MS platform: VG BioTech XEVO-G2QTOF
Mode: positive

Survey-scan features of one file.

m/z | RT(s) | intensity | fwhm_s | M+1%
236.132 | 141 | 1.1e3 | 3 | -
166.087 | 143 | 3.1e4 | 3 | 14
149.060 | 143 | 2.1e3 | 3 | -
120.081 | 143 | 3.5e4 | 3 | -
103.054 | 143 | 1.2e3 | 2 | -
131.050 | 143 | 2.7e3 | 3 | -
121.085 | 143 | 3.8e3 | 3 | -
485.216 | 144 | 1.0e3 | 2 | -
241.054 | 145 | 1.2e3 | 3 | 19
240.051 | 145 | 9.0e3 | 3 | -
158.081 | 145 | 3.6e3 | 6 | -
384.116 | 146 | 2.1e3 | 3 | -
252.073 | 146 | 1.2e3 | 3 | -
358.092 | 146 | 9.7e2 | 2 | -
161.063 | 147 | 1.1e3 | 3 | -
178.090 | 148 | 1.1e3 | 2 | -
219.134 | 148 | 1.0e3 | 2 | -
231.050 | 148 | 1.3e3 | 2 | -
127.039 | 149 | 1.4e3 | 3 | -
225.075 | 149 | 9.5e2 | 2 | -
220.118 | 150 | 4.4e3 | 3 | -
202.108 | 150 | 1.2e3 | 2 | -
206.045 | 152 | 1.4e3 | 3 | -
192.142 | 153 | 7.9e3 | 3 | -
186.957 | 154 | 1.1e3 | 20 | -
225.075 | 154 | 9.7e2 | 1 | -
392.101 | 156 | 4.9e3 | 2 | 21
400.145 | 158 | 1.3e3 | 3 | -
238.094 | 158 | 5.3e3 | 3 | 11
188.111 | 158 | 2.2e3 | 3 | -
170.100 | 158 | 1.1e3 | 2 | -
130.066 | 159 | 2.7e3 | 3 | -
158.962 | 160 | 2.3e3 | 29 | -
298.098 | 163 | 4.6e3 | 3 | 16
485.121 | 163 | 4.2e3 | 3 | 22
136.062 | 163 | 2.0e3 | 3 | -
229.157 | 165 | 1.1e3 | 4 | -
160.080 | 169 | 5.2e3 | 3 | -
205.098 | 170 | 5.3e3 | 2 | 15
188.071 | 170 | 1.4e4 | 2 | 16
146.061 | 171 | 1.4e3 | 2 | -
324.094 | 172 | 2.0e3 | 4 | -
395.015 | 172 | 1.3e3 | 4 | 24
181.054 | 173 | 9.6e2 | 2 | -
132.048 | 173 | 4.4e3 | 4 | -
342.104 | 173 | 3.9e3 | 3 | -
180.052 | 173 | 9.4e3 | 4 | -
162.041 | 173 | 4.5e3 | 3 | 12
114.038 | 173 | 1.7e3 | 3 | 14
182.048 | 173 | 1.2e3 | 3 | -
191.034 | 174 | 2.9e3 | 3 | -
131.049 | 176 | 5.7e3 | 3 | -
163.076 | 176 | 1.8e3 | 3 | -
179.111 | 180 | 1.2e3 | 2 | -
186.957 | 180 | 1.0e3 | 7 | -
158.962 | 181 | 2.2e3 | 7 | -
225.078 | 183 | 9.6e2 | 3 | 22
184.116 | 183 | 3.4e3 | 3 | -
138.128 | 183 | 1.6e3 | 3 | 15
185.123 | 183 | 1.6e3 | 2 | -
416.162 | 184 | 1.2e3 | 2 | -
252.110 | 184 | 2.6e4 | 3 | 15
381.141 | 184 | 1.5e3 | 2 | 28
202.127 | 184 | 8.4e3 | 3 | -
414.163 | 184 | 9.5e3 | 3 | 22
254.106 | 184 | 2.8e3 | 3 | -
203.130 | 184 | 1.3e3 | 3 | -
422.025 | 186 | 1.1e3 | 3 | 35
189.048 | 186 | 9.5e2 | 4 | -
131.069 | 186 | 1.0e3 | 4 | -
369.113 | 186 | 5.3e3 | 4 | -
208.063 | 186 | 3.5e3 | 5 | -
130.066 | 186 | 7.7e3 | 4 | -
209.057 | 186 | 1.7e3 | 3 | -
370.114 | 186 | 1.2e3 | 4 | -
207.060 | 187 | 2.5e4 | 5 | -
449.109 | 188 | 1.0e3 | 3 | 23
193.050 | 189 | 1.1e3 | 3 | -
130.159 | 190 | 1.7e3 | 3 | 7
422.138 | 195 | 1.8e3 | 2 | 27
369.119 | 195 | 1.7e3 | 3 | 31
440.149 | 196 | 9.9e2 | 2 | -
353.135 | 197 | 1.0e3 | 2 | -
595.167 | 197 | 1.4e4 | 3 | 32
741.225 | 197 | 1.3e4 | 3 | 42
433.114 | 197 | 1.4e4 | 3 | 24
597.179 | 198 | 1.0e3 | 2 | -
186.957 | 200 | 1.0e3 | 13 | -
517.092 | 200 | 9.9e2 | 3 | 32
440.041 | 201 | 1.5e3 | 1 | -
664.116 | 202 | 1.1e3 | 1 | -
425.085 | 202 | 2.3e3 | 4 | -
441.049 | 202 | 1.7e3 | 3 | -
175.040 | 202 | 9.5e3 | 3 | 13
369.119 | 202 | 1.1e3 | 4 | -
207.066 | 202 | 8.7e4 | 3 | 14
225.077 | 202 | 2.0e4 | 3 | 14
325.114 | 202 | 1.2e3 | 3 | -
607.152 | 202 | 1.0e3 | 2 | -
224.069 | 202 | 3.9e3 | 4 | -
386.121 | 202 | 1.1e3 | 3 | -
387.129 | 202 | 1.0e3 | 2 | -
147.044 | 202 | 1.6e3 | 5 | 12
665.112 | 202 | 1.0e3 | 2 | -
440.040 | 203 | 1.7e3 | 5 | -
441.044 | 203 | 1.2e3 | 2 | -
538.192 | 204 | 1.1e3 | 2 | -
207.138 | 206 | 1.3e3 | 3 | -
443.095 | 206 | 1.0e3 | 1 | -
182.064 | 206 | 1.0e3 | 3 | -
193.126 | 206 | 5.9e3 | 2 | -
147.045 | 207 | 1.2e3 | 5 | -
210.008 | 208 | 1.1e3 | 3 | -
611.161 | 208 | 2.5e3 | 2 | 35
174.095 | 208 | 2.4e3 | 3 | -
449.108 | 208 | 2.3e3 | 3 | 30
175.039 | 209 | 1.9e3 | 3 | -
207.066 | 209 | 1.4e4 | 3 | 16
224.069 | 209 | 1.2e3 | 3 | -
611.169 | 210 | 1.1e3 | 1 | -
237.070 | 211 | 1.0e4 | 3 | 13
160.076 | 211 | 9.1e3 | 3 | 15
399.122 | 212 | 2.8e3 | 3 | -
149.096 | 213 | 1.0e3 | 3 | -
207.139 | 213 | 9.0e3 | 3 | -
189.127 | 213 | 1.1e3 | 3 | -
208.142 | 213 | 1.4e3 | 3 | -
233.085 | 213 | 1.7e3 | 3 | -
303.051 | 214 | 1.2e3 | 3 | -
1344.349 | 214 | 2.0e3 | 3 | 49
1343.351 | 214 | 3.1e3 | 3 | 69
186.957 | 216 | 1.0e3 | 4 | 10
160.076 | 216 | 5.6e3 | 2 | 15
145.052 | 216 | 1.4e3 | 2 | -
235.181 | 218 | 6.5e4 | 3 | 17
207.066 | 218 | 6.2e3 | 3 | -
354.118 | 219 | 1.8e3 | 3 | 38
325.057 | 220 | 1.7e3 | 3 | -
353.171 | 220 | 1.4e3 | 3 | -
172.097 | 222 | 8.4e3 | 3 | 13
433.113 | 222 | 1.8e4 | 3 | -
595.166 | 222 | 2.1e4 | 3 | 32
287.055 | 222 | 2.0e3 | 3 | -
434.116 | 223 | 4.8e3 | 3 | 18
162.055 | 223 | 1.0e3 | 2 | -
443.301 | 224 | 1.3e3 | 1 | -
449.109 | 224 | 4.6e3 | 3 | -
434.112 | 224 | 1.1e3 | 1 | -
450.110 | 225 | 9.8e2 | 2 | 28
625.178 | 225 | 2.7e3 | 3 | -
463.124 | 226 | 2.4e3 | 3 | 23
595.167 | 227 | 9.9e2 | 1 | -
287.056 | 228 | 3.4e3 | 3 | 16
128.107 | 229 | 1.9e3 | 3 | -
799.343 | 232 | 1.2e3 | 2 | -
186.957 | 233 | 1.0e3 | 12 | -
186.957 | 236 | 1.0e3 | 3 | -
189.127 | 239 | 1.3e3 | 2 | -
579.171 | 239 | 2.3e4 | 3 | 34
433.113 | 239 | 5.9e4 | 3 | 26
207.138 | 239 | 4.3e3 | 3 | -
287.055 | 239 | 3.7e3 | 3 | -
165.127 | 239 | 2.1e3 | 3 | -
225.149 | 239 | 1.8e3 | 3 | -
177.049 | 241 | 9.8e2 | 3 | -
206.051 | 241 | 1.6e3 | 3 | -
399.122 | 242 | 2.0e3 | 3 | 21
237.070 | 242 | 5.0e3 | 3 | -
160.076 | 242 | 6.0e3 | 3 | -
130.065 | 242 | 3.2e3 | 3 | -
205.043 | 242 | 1.7e3 | 3 | -
145.052 | 242 | 1.7e3 | 2 | -
463.124 | 242 | 2.9e3 | 3 | 27
609.186 | 243 | 1.0e3 | 2 | 27
219.102 | 244 | 2.2e3 | 2 | -
202.123 | 245 | 2.6e3 | 3 | 16
186.957 | 246 | 1.1e3 | 3 | -
158.962 | 246 | 2.3e3 | 10 | 7
306.099 | 247 | 1.2e3 | 2 | -
130.066 | 247 | 2.8e3 | 3 | -
292.082 | 248 | 1.0e3 | 3 | -
186.957 | 248 | 1.1e3 | 6 | 6
355.119 | 249 | 1.6e3 | 4 | -
182.189 | 250 | 1.0e3 | 0 | -
457.112 | 250 | 1.4e3 | 2 | -
155.072 | 250 | 1.2e3 | 2 | -
182.191 | 251 | 2.1e3 | 3 | 14
188.111 | 252 | 1.1e4 | 3 | 13
179.065 | 252 | 1.1e3 | 4 | -
355.117 | 252 | 1.2e3 | 2 | -
325.107 | 253 | 1.2e3 | 2 | -
735.087 | 253 | 1.2e3 | 2 | -
175.039 | 254 | 1.8e4 | 4 | 16
225.077 | 254 | 4.2e3 | 3 | 14
325.060 | 254 | 1.7e3 | 1 | -
207.066 | 254 | 1.6e5 | 4 | 13
340.079 | 254 | 8.4e3 | 4 | -
323.077 | 254 | 5.7e3 | 2 | 14
681.163 | 254 | 1.3e3 | 3 | -
341.085 | 254 | 3.5e3 | 3 | -
517.134 | 254 | 2.0e3 | 5 | -
119.049 | 254 | 1.7e3 | 3 | -
1075.167 | 255 | 1.5e3 | 3 | -
209.071 | 255 | 3.1e3 | 3 | -
325.056 | 255 | 1.7e3 | 7 | -
369.099 | 255 | 9.6e2 | 2 | -
648.129 | 255 | 4.0e3 | 7 | -
331.119 | 255 | 1.6e3 | 5 | -
647.125 | 255 | 1.2e4 | 7 | -
147.044 | 255 | 5.1e3 | 3 | 18
813.152 | 255 | 1.2e3 | 3 | 41
513.103 | 256 | 2.5e3 | 6 | -
239.092 | 256 | 6.9e3 | 3 | 15
441.137 | 256 | 1.6e3 | 2 | 24
179.071 | 256 | 2.4e3 | 3 | -
383.113 | 256 | 1.9e3 | 5 | -
464.213 | 256 | 1.5e3 | 3 | -
649.131 | 256 | 1.1e3 | 3 | -
457.111 | 256 | 2.5e3 | 3 | 26
231.066 | 256 | 1.0e3 | 3 | -
561.158 | 257 | 1.3e3 | 3 | 31
358.116 | 258 | 1.2e3 | 1 | -
469.183 | 258 | 1.2e3 | 3 | -
339.071 | 258 | 1.2e3 | 3 | -
335.161 | 258 | 1.4e3 | 3 | -
735.087 | 258 | 1.1e3 | 2 | 41
358.115 | 259 | 1.8e3 | 2 | 24
379.043 | 259 | 3.0e3 | 3 | 17
358.112 | 259 | 2.1e3 | 1 | -
163.039 | 259 | 1.2e3 | 4 | -
383.112 | 259 | 1.5e3 | 4 | -
335.159 | 259 | 1.1e3 | 1 | -
435.023 | 260 | 1.3e3 | 2 | 35
517.134 | 260 | 1.3e3 | 3 | -
339.068 | 261 | 9.9e2 | 2 | -
165.102 | 262 | 2.8e3 | 3 | 15
178.036 | 263 | 4.4e3 | 3 | 12
114.037 | 264 | 4.2e3 | 3 | -
335.060 | 266 | 1.2e3 | 3 | 14
207.138 | 266 | 1.8e3 | 3 | -
191.143 | 266 | 1.5e3 | 2 | 21
237.113 | 268 | 2.1e3 | 3 | -
203.110 | 268 | 4.9e3 | 3 | 12
647.126 | 270 | 1.6e3 | 6 | -
176.110 | 275 | 9.7e2 | 2 | -
237.113 | 275 | 2.3e3 | 3 | -
191.144 | 277 | 1.4e3 | 3 | 20
133.101 | 277 | 1.0e3 | 2 | -
647.128 | 277 | 9.7e2 | 4 | -
577.178 | 279 | 1.2e3 | 1 | -
465.097 | 279 | 2.5e3 | 4 | -
592.179 | 279 | 1.6e3 | 4 | 50
575.177 | 280 | 1.9e4 | 4 | 32
208.069 | 280 | 1.0e3 | 4 | -
351.106 | 280 | 9.8e2 | 2 | -
207.066 | 280 | 7.5e3 | 4 | -
557.166 | 281 | 1.3e3 | 2 | -
192.066 | 281 | 1.3e3 | 1 | -
222.098 | 283 | 1.7e3 | 3 | -
159.065 | 286 | 1.1e3 | 3 | 13
575.184 | 293 | 1.2e3 | 1 | -
207.066 | 295 | 1.4e4 | 3 | 13
370.121 | 295 | 3.7e3 | 3 | -
204.123 | 295 | 1.9e3 | 3 | -
368.110 | 295 | 1.1e3 | 3 | -
351.108 | 295 | 6.0e3 | 3 | 24
202.127 | 295 | 3.2e4 | 3 | -
369.118 | 295 | 1.7e4 | 3 | -
203.130 | 296 | 4.6e3 | 3 | -
138.128 | 296 | 2.3e3 | 3 | -
191.143 | 301 | 1.7e3 | 3 | -
736.306 | 304 | 1.1e3 | 3 | 49
192.051 | 305 | 1.8e3 | 3 | -
158.962 | 305 | 2.1e3 | 133 | -
186.957 | 306 | 1.3e3 | 3 | -
369.118 | 306 | 1.1e3 | 6 | -
325.107 | 308 | 1.8e3 | 3 | -
186.956 | 312 | 1.1e3 | 2 | -
160.076 | 313 | 2.0e3 | 3 | -
336.107 | 314 | 1.7e3 | 3 | -
575.176 | 316 | 2.8e3 | 4 | -
535.184 | 317 | 1.1e3 | 3 | -
576.178 | 317 | 1.0e3 | 4 | -
207.066 | 317 | 3.6e3 | 3 | 14
236.114 | 319 | 2.5e3 | 3 | 7
207.065 | 322 | 1.1e3 | 3 | -
209.153 | 323 | 9.5e2 | 3 | 19
161.097 | 325 | 1.5e3 | 2 | -
179.107 | 325 | 1.3e3 | 2 | -
133.102 | 326 | 9.7e2 | 3 | -
191.144 | 327 | 3.8e3 | 3 | 18
525.199 | 327 | 1.8e3 | 2 | 35
543.210 | 327 | 1.2e3 | 3 | 30
327.209 | 329 | 1.1e3 | 3 | -
186.957 | 332 | 1.0e3 | 19 | -
232.130 | 376 | 1.1e3 | 2 | -
202.123 | 377 | 4.2e3 | 3 | -
232.134 | 378 | 2.1e3 | 4 | -
220.082 | 386 | 2.1e3 | 3 | 17
199.181 | 394 | 1.2e3 | 3 | -
111.020 | 402 | 1.2e3 | 4 | -
301.285 | 423 | 1.6e3 | 3 | -
170.100 | 424 | 1.2e3 | 3 | -
181.122 | 424 | 1.3e3 | 2 | -
234.098 | 424 | 7.2e3 | 3 | 15
158.154 | 427 | 9.6e2 | 2 | -
111.020 | 431 | 1.2e3 | 4 | -
223.064 | 432 | 1.0e3 | 3 | -
225.197 | 433 | 2.0e3 | 3 | -
172.169 | 454 | 1.8e3 | 3 | -
149.024 | 458 | 1.1e3 | 3 | 14
316.279 | 460 | 9.8e2 | 1 | -
316.285 | 461 | 1.9e3 | 4 | -
233.191 | 462 | 1.8e3 | 3 | -
210.063 | 466 | 1.1e3 | 4 | -
209.060 | 467 | 7.7e3 | 4 | -
318.297 | 479 | 9.6e2 | 2 | 15
318.302 | 481 | 1.1e3 | 3 | -
194.118 | 485 | 1.0e3 | 3 | -
194.121 | 486 | 1.0e3 | 1 | 7
518.326 | 518 | 1.2e3 | 4 | -
181.123 | 523 | 1.2e3 | 5 | 19
518.324 | 531 | 1.7e3 | 6 | -
518.329 | 532 | 1.4e3 | 1 | -
520.340 | 556 | 1.6e3 | 5 | -
478.291 | 567 | 1.4e3 | 4 | 26
520.340 | 568 | 2.4e3 | 5 | 27
478.293 | 569 | 1.1e3 | 1 | -
327.382 | 570 | 1.1e3 | 5 | -
326.378 | 571 | 4.3e3 | 5 | -
311.258 | 580 | 1.3e3 | 8 | -
311.257 | 580 | 1.1e3 | 2 | -
454.293 | 598 | 3.4e3 | 5 | 28
613.410 | 599 | 1.2e3 | 5 | 39
277.182 | 599 | 1.0e3 | 1 | -
497.349 | 600 | 9.7e2 | 1 | -
497.342 | 601 | 1.5e3 | 4 | -
496.340 | 601 | 4.9e3 | 5 | -
277.180 | 601 | 1.9e3 | 4 | -
184.986 | 603 | 1.0e3 | 4 | -
149.023 | 617 | 2.2e3 | 4 | -
228.233 | 632 | 1.6e3 | 3 | -
111.020 | 633 | 3.6e3 | 48 | -
112.018 | 634 | 1.7e3 | 11 | -
184.986 | 636 | 1.1e3 | 20 | -
139.988 | 638 | 1.4e3 | 15 | -
313.274 | 642 | 1.4e3 | 4 | -
353.266 | 644 | 9.8e2 | 1 | -
313.275 | 646 | 1.0e3 | 2 | 26
313.273 | 646 | 9.8e2 | 3 | -
607.257 | 652 | 1.6e3 | 1 | 38
655.274 | 652 | 1.5e3 | 2 | -
655.281 | 652 | 1.1e3 | 2 | -
756.552 | 653 | 9.8e2 | 3 | 60
283.264 | 653 | 1.1e3 | 8 | -
263.237 | 654 | 2.3e3 | 2 | -
245.227 | 654 | 1.2e3 | 2 | -
280.264 | 654 | 3.2e3 | 2 | -
377.328 | 656 | 1.3e3 | 3 | -
363.310 | 656 | 2.0e3 | 3 | -
452.395 | 656 | 2.0e3 | 2 | -
526.423 | 656 | 1.2e3 | 2 | -
381.245 | 656 | 1.4e3 | 2 | -
496.417 | 656 | 1.1e3 | 2 | 34
407.338 | 656 | 1.1e3 | 3 | 42
633.412 | 656 | 9.6e2 | 2 | -
421.347 | 656 | 1.2e3 | 1 | -
435.290 | 656 | 1.2e3 | 2 | -
408.367 | 656 | 1.9e3 | 3 | -
459.309 | 656 | 1.1e3 | 2 | -
319.286 | 656 | 1.0e3 | 1 | -
591.388 | 658 | 1.3e3 | 3 | -
381.242 | 658 | 1.5e3 | 6 | 34
279.094 | 658 | 1.5e3 | 6 | -
554.464 | 659 | 9.8e2 | 2 | 35
526.432 | 659 | 1.7e3 | 4 | -
435.290 | 659 | 1.5e3 | 2 | -
661.412 | 659 | 1.3e3 | 2 | -
602.429 | 659 | 1.1e3 | 2 | -
616.412 | 659 | 6.6e3 | 3 | -
662.416 | 659 | 2.5e3 | 1 | -
163.112 | 659 | 1.6e3 | 3 | 14
570.459 | 659 | 1.1e3 | 3 | 33
633.418 | 659 | 2.0e3 | 2 | -
482.406 | 659 | 1.6e3 | 4 | -
233.155 | 659 | 1.2e3 | 1 | -
656.380 | 659 | 1.1e3 | 2 | -
646.418 | 659 | 1.0e3 | 2 | -
599.411 | 659 | 2.4e4 | 2 | 58
181.123 | 659 | 4.4e3 | 3 | -
582.407 | 659 | 1.5e3 | 1 | 45
598.401 | 659 | 1.3e3 | 2 | -
615.406 | 660 | 6.3e3 | 3 | -
547.361 | 660 | 2.1e3 | 3 | -
617.420 | 660 | 1.1e4 | 2 | 40
662.420 | 660 | 2.5e3 | 2 | 48
655.377 | 660 | 2.2e3 | 2 | -
510.436 | 660 | 2.0e3 | 5 | -
377.327 | 660 | 1.9e3 | 3 | 27
581.403 | 660 | 3.1e3 | 2 | -
